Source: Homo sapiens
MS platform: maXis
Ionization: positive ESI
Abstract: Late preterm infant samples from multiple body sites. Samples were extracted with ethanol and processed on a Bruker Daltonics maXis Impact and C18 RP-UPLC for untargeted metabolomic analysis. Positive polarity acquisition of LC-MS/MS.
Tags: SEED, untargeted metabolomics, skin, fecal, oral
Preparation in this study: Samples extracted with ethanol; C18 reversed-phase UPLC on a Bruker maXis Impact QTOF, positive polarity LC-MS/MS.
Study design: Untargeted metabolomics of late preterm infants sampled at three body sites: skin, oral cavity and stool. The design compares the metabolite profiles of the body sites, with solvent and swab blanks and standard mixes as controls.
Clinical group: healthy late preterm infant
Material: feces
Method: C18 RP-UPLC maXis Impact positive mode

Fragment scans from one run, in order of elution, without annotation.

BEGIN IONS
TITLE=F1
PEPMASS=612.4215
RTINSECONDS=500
612.421 100
610.425 2
609.893 3
609.381 8
608.885 5
337.107 2
175.135 2
169.027 1
133.088 2
117.091 3
END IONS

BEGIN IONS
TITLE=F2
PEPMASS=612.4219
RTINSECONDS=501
612.422 100
609.901 2
609.389 6
608.880 5
389.252 2
323.089 2
175.135 3
133.088 1
117.092 3
89.061 1
END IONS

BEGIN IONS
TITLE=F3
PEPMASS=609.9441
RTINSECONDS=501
608.379 100
489.342 8
445.319 9
401.296 6
367.114 7
331.213 5
323.087 6
233.179 7
175.134 10
117.092 14
END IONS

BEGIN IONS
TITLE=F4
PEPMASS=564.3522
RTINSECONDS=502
564.352 100
446.321 7
445.317 12
411.154 7
401.294 14
367.116 11
357.266 13
323.089 15
133.087 8
125.001 14
END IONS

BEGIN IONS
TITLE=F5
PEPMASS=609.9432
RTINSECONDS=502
608.378 100
489.344 9
447.297 8
445.320 11
411.143 8
389.256 8
323.088 7
233.178 7
175.135 13
117.092 24
END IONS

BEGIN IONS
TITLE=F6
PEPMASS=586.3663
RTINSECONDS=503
586.365 100
583.407 9
445.319 12
411.143 12
401.293 13
367.115 9
323.091 10
125.002 9
117.092 11
87.045 10
END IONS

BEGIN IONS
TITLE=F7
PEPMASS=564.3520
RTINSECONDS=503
564.351 100
543.229 6
445.322 12
411.140 7
401.288 13
367.115 14
357.266 9
323.092 11
207.137 9
125.000 6
END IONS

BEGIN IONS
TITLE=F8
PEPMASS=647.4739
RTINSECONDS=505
647.473 28
338.112 9
337.108 100
END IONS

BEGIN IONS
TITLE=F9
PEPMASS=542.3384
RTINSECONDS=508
542.337 100
533.367 10
515.354 10
489.345 8
445.318 18
401.293 12
367.110 11
337.106 11
169.029 8
89.063 10
END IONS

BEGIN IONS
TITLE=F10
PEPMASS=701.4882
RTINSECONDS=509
701.487 100
563.507 4
365.137 5
185.079 4
184.075 79
END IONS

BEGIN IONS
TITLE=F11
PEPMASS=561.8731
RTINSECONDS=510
559.421 57
445.321 14
411.143 17
267.160 15
251.128 23
249.147 15
207.138 100
207.102 32
165.089 26
101.060 12
END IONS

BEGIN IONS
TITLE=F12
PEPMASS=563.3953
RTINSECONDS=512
561.385 7
309.282 12
267.158 17
266.151 6
251.128 25
249.149 12
208.139 9
207.138 100
207.101 22
165.090 19
END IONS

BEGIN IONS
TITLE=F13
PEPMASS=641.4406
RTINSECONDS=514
641.441 100
639.434 1
621.425 1
505.339 2
389.255 1
337.108 2
283.265 1
233.176 2
175.137 2
117.092 3
END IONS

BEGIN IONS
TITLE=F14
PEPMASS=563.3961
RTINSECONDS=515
561.881 10
561.385 26
267.160 15
266.151 7
251.129 23
249.149 11
208.142 12
207.137 100
207.102 30
165.089 15
END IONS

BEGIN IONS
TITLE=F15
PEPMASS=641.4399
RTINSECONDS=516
641.440 100
639.416 1
621.420 2
563.382 1
505.339 2
447.295 2
389.254 2
175.135 2
157.105 1
117.092 3
END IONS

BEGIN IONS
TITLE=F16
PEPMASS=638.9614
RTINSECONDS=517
637.400 48
621.425 48
563.380 44
505.341 44
447.297 54
389.253 57
233.176 49
186.126 27
175.135 68
117.092 100
END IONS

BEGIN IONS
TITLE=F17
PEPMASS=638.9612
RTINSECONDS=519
637.395 60
635.415 54
621.420 44
563.380 47
505.339 49
447.296 77
389.255 54
313.201 40
175.134 75
117.092 100
END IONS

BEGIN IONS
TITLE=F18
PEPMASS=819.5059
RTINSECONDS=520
819.501 100
817.557 3
817.485 3
816.554 2
738.559 2
265.279 2
264.273 2
184.075 17
133.085 1
89.060 2
END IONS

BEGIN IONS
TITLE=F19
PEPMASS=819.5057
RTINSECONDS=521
819.502 100
817.566 4
817.471 2
816.547 2
738.553 2
337.110 2
264.271 2
185.079 3
184.075 16
141.163 2
END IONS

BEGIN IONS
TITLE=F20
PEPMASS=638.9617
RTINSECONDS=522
637.405 100
636.421 58
635.413 91
447.291 20
337.109 48
325.201 49
283.264 31
175.134 27
115.077 36
81.032 21
END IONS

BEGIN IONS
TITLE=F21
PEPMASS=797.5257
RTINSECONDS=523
797.519 100
795.545 10
795.022 4
518.496 4
445.311 6
401.293 7
367.109 5
323.084 6
264.269 10
184.074 13
END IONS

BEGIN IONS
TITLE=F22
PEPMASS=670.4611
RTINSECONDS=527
670.461 100
667.518 1
505.337 2
447.298 3
389.254 2
331.216 1
233.178 2
175.135 2
149.062 1
117.092 3
END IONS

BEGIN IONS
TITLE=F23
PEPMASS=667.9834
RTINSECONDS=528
665.437 77
621.424 39
563.379 39
505.339 49
447.296 49
389.255 51
233.176 47
186.126 48
175.134 99
117.092 100
END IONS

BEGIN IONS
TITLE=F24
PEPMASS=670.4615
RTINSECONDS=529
670.461 100
621.422 1
563.379 2
505.340 2
447.294 3
389.255 2
233.178 1
186.125 1
175.134 3
117.092 4
END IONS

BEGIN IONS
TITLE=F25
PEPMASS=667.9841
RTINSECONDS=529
665.439 43
621.423 47
563.379 40
505.337 56
447.296 63
389.255 58
233.177 46
186.125 39
175.134 70
117.092 100
END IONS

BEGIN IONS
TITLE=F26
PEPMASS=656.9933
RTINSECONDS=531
621.423 37
563.379 45
505.339 48
447.294 58
389.253 62
313.201 33
175.135 69
117.091 100
115.076 28
99.081 27
END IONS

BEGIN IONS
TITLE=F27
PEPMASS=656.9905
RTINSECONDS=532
621.425 45
563.381 56
505.337 59
447.295 71
389.254 62
233.176 38
175.134 60
157.123 43
117.091 100
115.076 48
END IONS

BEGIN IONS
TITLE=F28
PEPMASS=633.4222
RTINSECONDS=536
633.417 100
631.918 10
631.425 9
630.419 7
274.092 5
264.261 4
262.254 10
101.059 19
85.102 5
END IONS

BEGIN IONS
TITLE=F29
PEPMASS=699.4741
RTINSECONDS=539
699.474 100
621.413 2
505.332 2
447.293 3
389.248 3
233.174 2
186.124 2
184.072 37
175.132 3
117.090 5
END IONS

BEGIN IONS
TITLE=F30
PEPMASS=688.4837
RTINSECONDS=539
679.454 32
621.412 32
563.375 42
505.336 44
447.291 58
389.250 57
313.198 29
233.174 53
175.132 88
117.090 100
END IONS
